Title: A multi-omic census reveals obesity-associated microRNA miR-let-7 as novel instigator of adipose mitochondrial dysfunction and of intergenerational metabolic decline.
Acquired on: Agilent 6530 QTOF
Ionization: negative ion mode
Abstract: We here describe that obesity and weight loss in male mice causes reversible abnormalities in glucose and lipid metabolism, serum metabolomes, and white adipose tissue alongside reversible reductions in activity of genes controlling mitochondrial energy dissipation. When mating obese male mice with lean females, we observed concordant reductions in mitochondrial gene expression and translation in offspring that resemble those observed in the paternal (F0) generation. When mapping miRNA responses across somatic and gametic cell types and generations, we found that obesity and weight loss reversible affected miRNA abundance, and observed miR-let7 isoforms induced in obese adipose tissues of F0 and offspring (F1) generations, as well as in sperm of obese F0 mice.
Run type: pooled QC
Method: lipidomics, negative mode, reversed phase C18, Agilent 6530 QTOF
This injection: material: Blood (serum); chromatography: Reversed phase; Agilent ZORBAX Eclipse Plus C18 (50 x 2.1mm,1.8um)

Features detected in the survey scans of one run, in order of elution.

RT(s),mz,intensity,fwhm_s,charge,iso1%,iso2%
350,812.624,1.6e3,10,-,-,-
351,645.532,1.4e3,7,-,-,-
351,946.580,1.4e3,8,-,-,-
351,135.033,1.4e3,29,-,-,-
351,878.604,1.3e3,11,1,55,-
352,726.540,2.4e3,10,1,34,-
352,752.598,2.2e3,7,1,63,27
352,171.136,1.7e3,49,-,-,-
352,774.662,1.4e3,6,-,-,-
352,899.615,3.1e3,4,1,49,-
352,212.101,1.7e3,15,-,-,-
352,186.042,1.5e3,18,-,-,-
352,813.623,1.1e3,8,-,-,-
353,335.221,1.5e3,53,-,-,-
353,449.151,1.2e3,28,-,-,-
353,210.042,1.1e3,10,-,-,-
353,511.352,1.8e3,92,-,-,-
353,365.270,1.1e3,8,-,-,-
354,775.551,2.3e3,11,1,39,-
354,156.030,1.3e3,19,-,-,-
355,1026.594,2.9e3,10,1,53,-
355,309.183,1.4e3,8,-,-,-
355,219.007,1.2e3,19,-,-,-
355,1056.611,1.1e3,14,1,66,-
356,805.614,2.7e3,8,-,-,-
356,1108.601,1.5e3,8,-,-,-
357,489.394,2.1e3,8,1,38,-
357,830.553,1.9e3,7,-,-,-
357,203.035,1.6e3,3,-,-,-
357,840.594,1.2e3,3,-,-,-
357,856.581,1.1e3,2,-,-,-
357,778.620,2.7e3,6,-,-,-
357,224.027,2.7e3,4,-,-,-
357,740.602,1.7e3,7,-,-,-
357,919.623,1.7e3,7,1,65,-
357,467.411,1.6e3,15,1,29,-
357,736.529,1.5e3,14,1,44,-
357,365.267,1.3e3,30,-,-,-
358,772.619,3.0e3,7,1,63,-
358,1114.616,1.9e3,10,1,64,46
